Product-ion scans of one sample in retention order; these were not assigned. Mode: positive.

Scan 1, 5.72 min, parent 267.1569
98.979 21
99.041 13
110.104 15
121.102 15
123.079 19
127.108 15
136.116 13
141.125 18
151.073 13
151.113 12
166.062 12
168.109 15
169.124 12
181.085 12
199.113 13
207.140 14
209.118 25
209.153 12
220.180 12
224.169 12
225.104 13
227.209 12
231.135 19
233.169 16
247.101 15
249.188 28
251.199 20
267.161 100

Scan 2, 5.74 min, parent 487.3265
97.103 16
99.044 25
123.086 19
147.119 17
153.128 17
163.109 24
181.123 17
193.125 16
195.128 15
202.169 23
217.105 16
259.094 16
273.155 15
277.176 16
287.169 15
289.140 15
325.251 17
347.133 16
358.172 16
427.272 16
459.302 18
467.334 20
469.334 28
471.290 19
485.250 16
485.299 41
485.337 18
487.321 100

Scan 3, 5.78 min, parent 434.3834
85.069 4
93.070 5
97.062 4
99.047 6
112.997 4
119.083 7
132.089 4
133.084 5
134.092 4
135.083 4
141.054 4
149.094 4
167.104 4
199.074 4
219.140 4
235.164 4
239.818 4
240.268 74
241.269 13
274.194 4
287.167 5
342.140 4
391.156 4
400.301 4
409.284 4
417.262 7
432.195 5
434.384 100

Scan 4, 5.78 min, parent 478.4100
109.103 4
123.088 9
125.099 6
128.121 4
151.110 9
159.115 4
167.074 4
173.093 4
225.137 4
231.100 4
240.270 49
241.271 12
259.163 4
265.177 5
269.190 4
310.216 5
311.224 4
337.161 4
398.180 4
401.285 5
441.331 4
443.317 4
445.274 4
461.280 6
461.322 8
476.259 5
476.296 4
478.410 100

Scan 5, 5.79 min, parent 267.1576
95.083 15
97.064 7
101.062 8
113.097 7
113.132 7
137.129 9
139.082 7
143.111 8
148.093 10
149.137 9
151.147 7
165.067 7
167.110 7
167.145 8
178.069 7
183.068 9
189.131 8
191.105 9
207.169 9
209.012 8
209.157 8
221.149 9
225.140 7
231.130 7
231.163 7
249.197 8
258.138 7
267.157 100

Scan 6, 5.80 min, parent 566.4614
113.065 8
123.042 7
141.096 7
163.106 9
167.103 8
169.079 7
173.101 7
184.078 7
209.114 7
240.268 42
241.271 9
249.144 8
260.051 7
267.159 13
283.144 7
291.195 10
295.190 8
366.235 7
421.247 9
424.972 7
434.289 8
447.272 8
467.264 7
471.301 7
547.357 7
563.347 21
564.367 18
566.460 100

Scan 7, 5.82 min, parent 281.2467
81.066 40
83.085 58
97.066 45
99.119 53
107.085 95
110.108 44
129.091 43
133.104 41
137.095 55
141.096 50
157.100 43
160.137 48
163.155 52
164.068 44
165.132 48
165.162 40
181.164 67
184.142 59
186.166 41
199.094 40
233.114 41
245.220 64
247.176 45
258.124 100
263.236 55
263.296 45
265.248 42
267.016 45

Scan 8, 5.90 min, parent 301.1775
91.051 14
97.101 14
103.069 17
121.102 14
141.054 15
156.087 15
160.122 14
165.055 17
165.129 22
171.131 19
208.137 20
211.144 16
212.157 25
214.101 17
247.165 18
253.122 17
253.196 47
255.198 14
259.138 16
261.078 14
269.167 14
280.151 14
281.147 15
282.275 29
283.197 16
284.249 16
299.199 23
301.177 100

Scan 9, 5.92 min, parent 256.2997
93.067 2
93.080 2
95.092 3
97.101 6
103.077 2
109.101 4
113.139 3
117.065 2
119.089 2
121.102 3
123.114 2
125.061 3
125.130 2
127.068 2
129.048 3
133.062 2
137.061 2
137.131 4
155.113 2
193.188 4
197.118 2
203.179 2
206.054 2
221.191 4
232.114 3
235.116 3
239.199 4
256.300 100

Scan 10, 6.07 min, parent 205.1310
76.014 14
85.061 18
101.054 18
101.120 6
130.089 22
131.971 8
133.071 14
141.092 3
144.075 19
147.088 14
148.088 9
163.109 25
164.116 12
176.114 17
177.134 16
178.125 23
185.053 14
187.108 20
189.126 19
193.097 19
205.135 100

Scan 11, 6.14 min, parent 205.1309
87.040 17
100.088 24
101.059 30
108.052 20
109.061 25
130.084 21
135.826 8
149.026 20
153.023 18
163.119 25
165.111 24
175.092 23
178.115 25
194.107 21
205.131 100

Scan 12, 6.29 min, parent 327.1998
81.070 19
91.054 26
97.103 15
105.071 13
109.111 12
114.096 12
119.089 14
123.119 12
125.096 12
133.085 14
135.117 11
139.120 13
147.122 11
155.109 11
159.113 11
171.014 12
179.079 13
181.123 13
223.093 15
223.155 12
225.158 11
237.101 12
267.188 17
269.219 15
279.101 15
285.279 14
308.263 15
327.196 100

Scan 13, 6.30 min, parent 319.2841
89.060 92
106.088 43
109.106 47
119.083 40
133.084 46
135.086 36
151.097 86
155.073 49
157.062 36
169.084 38
169.194 37
181.117 36
203.125 55
205.122 48
248.093 40
263.141 36
265.212 44
268.151 40
269.226 36
271.204 37
273.148 38
275.129 36
284.179 36
301.275 49
303.117 39
316.349 38
317.248 40
317.284 100

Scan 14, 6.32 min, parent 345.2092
99.078 24
107.082 27
109.103 25
125.130 24
127.108 25
131.084 25
135.120 23
149.137 30
155.071 25
159.012 24
172.097 23
175.153 25
185.136 23
199.037 25
207.140 30
219.202 26
225.041 28
229.161 28
233.066 24
240.230 40
282.284 34
283.264 24
287.162 26
304.181 24
306.195 23
327.197 36
343.376 45
345.210 100

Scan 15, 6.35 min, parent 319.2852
90.065 83
91.058 62
99.086 80
129.043 74
134.105 61
137.096 67
141.089 65
149.091 61
149.136 61
151.097 72
152.099 61
162.136 60
177.092 65
183.124 91
188.165 77
189.115 60
195.139 69
209.119 66
215.083 73
245.136 62
255.207 100
258.218 65
265.190 66
272.212 71
277.191 91
279.167 66
303.231 61
319.285 89

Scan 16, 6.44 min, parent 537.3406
95.047 14
109.065 11
125.094 20
133.089 15
152.023 14
163.110 17
165.087 12
167.106 17
177.116 27
183.059 11
184.072 23
193.120 21
199.094 12
209.120 12
227.131 29
245.138 17
259.206 19
275.198 23
291.067 13
293.206 12
333.280 11
338.212 13
347.152 11
423.290 13
517.304 14
521.337 11
535.320 28
537.337 100

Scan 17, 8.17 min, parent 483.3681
83.087 10
97.102 22
107.088 4
125.095 7
125.139 6
127.153 4
133.084 5
137.134 5
155.098 7
167.104 4
171.099 13
173.107 5
183.103 4
185.077 4
189.114 13
191.097 5
227.124 10
232.127 5
243.158 5
300.738 5
307.149 4
320.749 4
351.704 4
435.371 5
476.329 5
477.376 8
481.350 32
483.368 100

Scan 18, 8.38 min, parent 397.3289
85.102 3
97.099 3
98.073 3
135.111 2
145.106 2
155.184 2
157.102 2
160.124 2
187.029 2
197.138 3
199.068 2
200.147 3
213.035 2
227.179 2
231.118 2
243.164 2
251.171 3
264.016 2
269.112 2
300.169 2
311.127 2
355.198 3
379.335 2
382.345 2
395.249 2
395.320 2
395.365 3
397.328 100

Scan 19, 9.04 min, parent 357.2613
89.066 4
162.120 3
168.054 4
195.127 2
200.149 3
203.184 3
220.998 3
239.202 5
242.132 3
247.085 2
254.097 4
257.081 3
264.986 4
283.130 2
289.183 4
321.208 2
325.168 3
331.128 3
333.178 2
336.894 2
338.333 3
338.366 6
345.209 2
352.778 3
355.217 4
355.279 17
355.374 3
357.258 100

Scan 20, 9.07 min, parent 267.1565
85.063 3
87.041 4
100.073 2
101.059 3
111.078 2
142.064 1
155.046 2
157.117 2
163.104 2
172.095 12
172.127 2
173.099 2
186.112 15
187.114 4
191.108 3
194.076 2
197.110 2
207.174 2
208.093 2
208.137 2
224.133 1
231.145 2
249.149 4
250.145 2
251.124 2
251.200 2
265.143 2
267.158 100

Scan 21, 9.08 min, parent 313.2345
93.071 8
137.130 9
139.989 7
155.105 9
156.978 6
172.984 7
209.116 7
211.173 7
214.122 8
237.117 7
240.145 8
253.084 6
253.149 7
254.183 5
259.161 6
261.149 6
267.045 6
268.007 7
269.092 8
271.177 7
275.199 7
277.148 6
295.130 7
295.233 6
301.120 5
311.183 8
311.352 5
313.235 100

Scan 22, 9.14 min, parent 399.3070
109.102 9
133.094 4
145.055 4
147.083 4
147.120 5
148.129 4
171.005 4
172.096 3
177.126 3
185.156 4
203.182 4
216.189 4
217.108 3
228.878 4
240.086 4
287.272 3
299.155 4
300.152 5
301.282 3
311.298 4
334.159 4
357.153 4
381.339 3
390.694 3
397.289 3
397.335 8
397.379 3
399.309 100

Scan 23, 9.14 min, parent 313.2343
105.073 9
117.956 8
127.144 7
140.080 6
165.098 7
170.127 9
176.072 7
186.101 6
188.121 12
199.124 8
206.120 7
214.119 6
223.143 8
224.139 8
227.140 8
233.087 6
257.190 6
265.073 6
267.064 6
271.118 8
271.789 9
275.210 8
297.046 9
311.134 6
311.177 6
311.278 10
311.316 8
313.235 100

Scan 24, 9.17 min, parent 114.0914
86.071 16
96.079 12
114.091 100

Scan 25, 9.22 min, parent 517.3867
90.975 18
122.093 15
159.110 17
167.048 22
171.078 15
171.119 13
192.145 17
217.123 14
219.102 17
233.116 51
234.122 14
235.132 35
237.138 16
239.130 14
251.124 16
283.149 16
396.365 14
435.151 15
447.324 24
476.307 20
486.514 14
487.357 16
514.365 14
514.377 14
515.359 39
515.397 15
515.409 21
517.384 100

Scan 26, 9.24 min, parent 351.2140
82.944 9
89.070 12
107.067 13
131.104 8
151.095 12
185.110 9
194.079 8
195.114 10
205.088 14
211.133 8
223.116 11
255.123 9
261.159 10
272.134 7
277.218 10
278.076 9
283.154 9
291.202 12
329.127 8
333.213 14
333.295 13
334.203 14
334.294 8
335.273 31
336.271 7
349.155 8
349.194 26
351.213 100

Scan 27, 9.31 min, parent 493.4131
98.984 100
167.104 22
193.081 15
211.106 52
212.119 26
217.199 23
249.140 23
251.127 50
254.100 26
267.159 21
283.255 26
309.198 17
318.772 17
323.229 18
335.145 20
357.044 15
367.259 16
435.347 26
436.366 32
451.378 23
455.315 17
457.333 26
477.184 16
490.332 15
491.294 24
491.332 16
491.452 16
493.414 47

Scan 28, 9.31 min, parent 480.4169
80.973 4
98.984 100
100.988 5
113.132 9
114.134 4
116.999 5
133.082 5
174.102 4
179.116 5
211.109 12
212.111 5
223.083 5
226.066 4
229.116 4
260.058 6
301.134 5
308.091 4
323.235 20
326.237 4
342.879 5
345.228 4
346.256 4
369.205 4
435.363 23
436.361 8
443.313 7
463.389 6
469.791 6

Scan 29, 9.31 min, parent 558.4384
98.984 13
103.075 4
113.131 10
123.091 12
124.087 100
125.082 14
126.077 4
127.088 7
127.125 4
167.109 3
191.109 4
201.115 4
205.108 4
209.208 4
210.118 4
235.793 4
302.181 3
323.236 5
339.164 4
345.166 4
435.353 6
457.339 4
465.351 4
538.493 4
544.386 3
555.422 9
556.432 5
558.440 11

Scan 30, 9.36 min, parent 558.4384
97.103 4
98.984 11
115.075 5
120.965 5
121.078 4
123.092 6
124.087 100
125.085 21
126.055 4
126.102 4
127.085 5
127.117 4
211.110 5
225.164 4
227.209 6
249.143 4
324.240 4
331.157 4
345.287 4
387.799 5
404.228 4
457.336 5
516.129 4
522.411 4
525.334 5
555.299 5
555.336 4
555.861 5

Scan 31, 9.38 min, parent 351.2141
125.093 7
151.091 5
161.971 8
162.990 6
171.103 5
177.139 6
182.920 6
183.215 7
195.127 6
199.108 7
201.138 5
217.078 6
222.010 6
223.134 5
226.948 5
229.083 5
231.124 6
233.111 6
268.102 7
284.142 6
308.164 5
315.112 6
333.203 8
334.163 7
335.279 18
336.291 16
349.203 33
351.213 100

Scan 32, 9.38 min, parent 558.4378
89.055 8
98.985 22
118.096 10
123.091 24
124.086 100
124.879 8
125.083 29
126.068 8
133.060 9
167.120 9
186.128 12
191.072 8
209.111 9
209.139 8
252.174 9
277.138 8
325.200 10
332.192 9
345.215 11
473.348 8
475.860 10
521.419 10
555.350 8
555.396 9
556.133 10
556.427 8
556.911 9
558.440 14

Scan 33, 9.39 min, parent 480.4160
98.985 100
113.131 38
116.996 23
127.153 23
138.094 31
146.934 27
153.089 23
172.093 20
183.124 24
205.110 18
211.116 45
224.198 21
229.122 30
244.947 21
249.143 49
251.118 25
272.153 31
276.182 25
307.149 18
321.247 22
323.236 19
412.201 17
420.244 18
435.365 35
465.373 23
477.397 25
478.253 29
480.412 23

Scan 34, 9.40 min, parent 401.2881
85.067 7
113.135 8
161.129 12
165.090 7
171.135 5
177.105 6
185.125 8
187.141 6
191.058 6
225.098 6
234.071 6
258.218 5
261.072 5
265.132 7
268.115 7
285.249 7
291.264 7
299.152 8
305.097 6
311.043 5
312.292 6
328.104 5
355.997 6
381.351 10
399.181 6
399.307 100
399.379 6
401.286 89

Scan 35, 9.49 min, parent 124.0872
80.984 1
83.062 1
84.043 1
97.072 1
105.957 2
106.063 1
107.052 1
118.126 1
124.087 100

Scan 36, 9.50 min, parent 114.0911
78.661 2
97.066 12
101.507 18
114.091 100

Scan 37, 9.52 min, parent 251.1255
85.100 8
86.006 8
151.106 4
161.019 7
172.098 9
173.096 8
182.095 11
184.890 13
192.137 8
194.137 8
195.089 7
206.140 10
209.096 9
214.110 9
235.133 9
236.101 5
246.948 1
251.126 100

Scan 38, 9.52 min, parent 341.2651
90.975 11
130.084 13
150.137 16
153.099 14
158.994 15
172.104 13
186.112 17
214.101 18
214.133 19
216.927 17
224.994 15
237.114 13
238.905 12
246.024 15
248.090 16
264.077 18
272.121 17
275.077 12
281.144 17
283.184 14
307.181 16
322.107 18
322.210 12
324.154 15
325.201 16
326.165 14
339.244 19
341.267 100

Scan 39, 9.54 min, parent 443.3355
95.090 15
144.111 11
184.888 11
190.109 13
191.113 10
202.109 11
203.102 12
210.115 13
217.085 14
221.004 13
223.107 10
250.183 12
266.084 13
267.152 10
294.209 10
298.171 11
356.294 11
359.181 11
361.359 11
374.199 14
379.253 13
398.144 10
399.250 12
427.303 9
441.179 10
441.299 12
441.382 13
443.336 100

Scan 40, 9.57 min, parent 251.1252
90.979 9
99.044 8
138.052 5
150.057 9
151.137 13
172.093 34
173.107 3
184.094 7
184.896 14
187.081 12
206.111 14
208.125 8
211.032 7
220.104 9
232.141 7
237.129 9
249.112 2
251.125 100

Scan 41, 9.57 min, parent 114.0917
97.075 14
114.091 100

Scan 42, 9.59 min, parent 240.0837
87.041 28
90.975 16
105.067 10
112.031 21
124.103 10
127.075 26
137.108 34
139.110 36
141.115 34
158.081 34
159.080 33
165.091 28
172.092 90
173.107 28
174.126 20
181.088 11
187.212 3
197.099 37
198.077 25
208.102 20
210.126 42
215.086 29
223.143 43
224.005 26
224.136 22
240.083 100

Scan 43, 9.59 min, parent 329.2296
90.979 12
111.084 14
124.087 15
169.128 15
179.100 12
190.128 13
200.060 13
209.113 12
212.241 11
216.862 14
217.882 16
247.136 12
270.160 12
270.281 12
287.092 14
289.130 12
293.208 13
295.200 15
302.167 11
311.192 12
311.217 14
311.254 12
312.179 13
315.212 12
327.207 17
327.233 14
327.379 14
329.230 100

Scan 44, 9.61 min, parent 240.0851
81.070 33
86.062 17
87.042 14
95.084 18
109.103 10
145.103 19
152.117 15
155.066 20
158.079 44
159.070 22
172.096 100
173.107 14
178.107 17
181.053 14
181.093 22
184.205 13
194.077 15
197.076 13
198.130 13
220.124 16
221.084 14
223.096 14
223.164 18
230.089 4
240.083 47

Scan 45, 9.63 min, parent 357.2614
90.975 2
121.100 2
125.086 3
127.090 2
130.100 3
156.985 2
166.919 2
172.093 2
175.095 3
219.178 2
223.092 2
223.176 3
238.119 2
249.156 3
281.137 2
289.143 2
295.194 2
297.101 3
313.171 2
316.038 2
323.260 2
330.188 2
338.227 2
341.192 2
353.425 4
355.120 2
355.282 33
357.262 100

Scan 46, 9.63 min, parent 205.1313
87.044 8
88.045 8
101.058 10
102.066 10
108.046 10
115.107 9
129.975 9
130.086 21
131.095 14
144.105 14
145.099 3
145.969 9
148.098 6
165.083 12
176.091 6
178.119 7
179.130 12
181.977 11
182.973 9
188.067 10
202.814 2
203.145 3
205.132 100

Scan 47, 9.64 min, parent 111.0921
110.074 40
110.131 5
111.034 13
111.056 15
111.064 22
111.091 100

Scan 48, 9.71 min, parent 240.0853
85.076 16
87.050 25
90.977 7
158.089 14
161.094 13
161.135 13
163.086 11
163.874 20
172.098 100
173.088 12
173.107 17
184.206 18
185.107 16
192.143 16
195.136 19
199.105 11
221.115 13
221.149 15
222.111 8
240.082 42

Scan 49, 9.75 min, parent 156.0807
97.081 12
156.081 100

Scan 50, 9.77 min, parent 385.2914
90.975 5
95.086 5
99.046 6
109.061 4
135.076 3
155.083 4
165.164 4
176.949 6
201.045 4
216.923 6
217.082 6
227.131 3
232.180 5
249.146 5
297.272 4
302.014 5
302.177 4
315.155 5
338.342 5
338.952 4
339.329 5
346.134 4
368.216 4
369.128 4
383.277 4
383.326 10
383.450 4
385.292 100

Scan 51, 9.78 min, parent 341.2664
102.875 1
112.084 21
149.021 13
177.116 10
183.097 13
203.066 7
205.081 18
224.134 12
230.134 12
241.094 12
252.882 11
254.100 10
256.152 12
265.151 13
267.149 13
271.144 10
281.788 12
282.165 9
291.229 13
303.183 11
323.196 12
327.211 11
339.094 4
339.170 11
339.197 8
339.274 12
339.343 10
341.264 100

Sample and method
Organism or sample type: Homo sapiens
Mass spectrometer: maXis
Material: house floor surface swab
Dataset: Amazon urbanization skin and environmental samples
